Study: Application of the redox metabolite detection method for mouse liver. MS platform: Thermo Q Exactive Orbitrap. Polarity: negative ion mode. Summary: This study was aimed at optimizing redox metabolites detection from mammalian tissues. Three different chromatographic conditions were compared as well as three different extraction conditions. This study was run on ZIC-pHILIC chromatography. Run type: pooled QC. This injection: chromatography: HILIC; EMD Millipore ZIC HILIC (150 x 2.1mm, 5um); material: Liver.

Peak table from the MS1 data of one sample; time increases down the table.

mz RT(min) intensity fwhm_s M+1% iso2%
78.919 7.70 3.0e4 23 - -
394.938 7.70 2.6e4 6 - -
308.981 7.70 2.5e4 9 - -
183.968 7.70 2.2e4 60 - -
141.056 7.70 2.1e4 18 - -
297.953 7.70 2.1e4 15 - -
123.902 7.72 8.2e4 51 - -
416.143 7.72 3.6e4 11 - -
123.009 7.72 2.2e4 26 - -
167.037 7.72 2.1e4 9 - -
236.105 7.72 2.0e4 11 - -
221.118 7.72 1.8e4 6 - -
248.002 7.75 3.9e4 17 - -
94.993 7.75 3.3e4 137 - -
189.003 7.77 1.3e5 18 - -
96.977 7.77 9.0e4 8 - -
102.064 7.77 1.8e4 8 - -
172.143 7.80 4.8e4 95 - -
180.926 7.80 4.5e4 26 - -
210.932 7.80 3.6e4 26 - -
154.015 7.80 2.7e4 32 - -
251.999 7.80 2.5e4 14 - -
185.007 7.80 2.4e4 20 - -
208.986 7.82 1.0e5 38 - -
246.898 7.82 3.4e4 15 - -
221.182 7.82 2.9e4 9 - -
105.056 7.82 2.9e4 35 - -
246.962 7.82 2.0e4 14 - -
306.985 7.85 1.5e5 3 - -
257.981 7.85 1.4e5 3 14 -
426.937 7.85 3.1e4 6 - -
260.992 7.85 2.8e4 6 - -
357.032 7.85 2.5e4 14 - -
369.099 7.85 2.4e4 16 - -
149.995 7.85 2.2e4 17 - -
142.051 7.85 2.2e4 30 - -
330.131 7.85 2.0e4 14 - -
134.895 7.85 1.9e4 6 - -
294.968 7.85 1.8e4 15 - -
286.912 7.87 1.9e4 14 - -
99.009 7.87 1.6e5 51 - -
208.935 7.87 8.7e4 18 - -
168.018 7.87 5.6e4 17 - -
136.863 7.87 4.7e4 30 - -
349.039 7.87 4.7e4 10 - -
353.036 7.87 4.6e4 12 - -
226.013 7.87 3.7e4 26 - -
220.984 7.87 3.6e4 18 - -
201.052 7.87 3.3e4 12 - -
210.983 7.87 3.1e4 35 - -
174.013 7.87 2.9e4 27 - -
362.987 7.87 2.2e4 12 - -
266.999 7.87 1.9e4 14 - -
333.069 7.89 2.9e4 11 - -
288.145 7.89 1.8e4 13 - -
226.977 7.90 2.4e4 6 - -
248.700 7.90 2.4e4 6 - -
359.048 7.90 2.3e4 13 - -
321.044 7.92 1.1e5 12 - -
325.041 7.92 6.3e4 12 - -
355.052 7.92 5.3e4 15 - -
224.980 7.92 5.1e4 17 - -
92.928 7.92 3.7e4 20 - -
234.697 7.92 2.6e4 11 - -
144.975 7.92 2.5e4 14 - -
315.023 7.92 2.5e4 14 - -
168.836 7.92 2.5e4 12 - -
133.066 7.92 2.4e4 39 - -
250.948 7.92 2.0e4 13 - -
303.058 7.94 1.2e5 9 12 -
96.970 7.95 1.3e5 24 - -
808.123 7.95 1.3e5 15 28 -
135.024 7.95 5.7e4 8 - -
307.048 7.95 4.3e4 12 - -
116.035 7.95 2.8e4 44 - -
94.925 7.95 2.6e4 20 - -
236.174 7.95 2.2e4 8 - -
133.014 7.95 2.1e4 12 - -
227.129 7.95 1.9e4 12 - -
309.064 7.97 2.7e4 14 - -
305.081 7.97 2.0e4 12 - -
132.868 7.98 1.6e5 33 - -
96.977 7.98 9.3e4 15 - -
134.865 7.98 8.4e4 32 - -
197.808 7.98 6.6e4 14 - -
135.035 7.98 6.5e4 17 - -
222.098 7.98 4.2e4 15 - -
166.041 7.98 4.1e4 50 - -
426.937 7.98 3.9e4 3 - -
364.991 7.98 3.8e4 3 - -
259.984 7.98 3.6e4 3 - -
318.987 7.98 3.0e4 15 - -
199.805 7.98 3.0e4 9 - -
416.947 7.98 2.9e4 3 - -
316.981 7.98 2.8e4 21 - -
229.997 7.98 2.5e4 26 - -
126.020 7.98 2.5e4 18 - -
260.992 7.98 2.4e4 5 - -
149.061 7.98 2.3e4 8 - -
206.031 7.98 2.3e4 8 - -
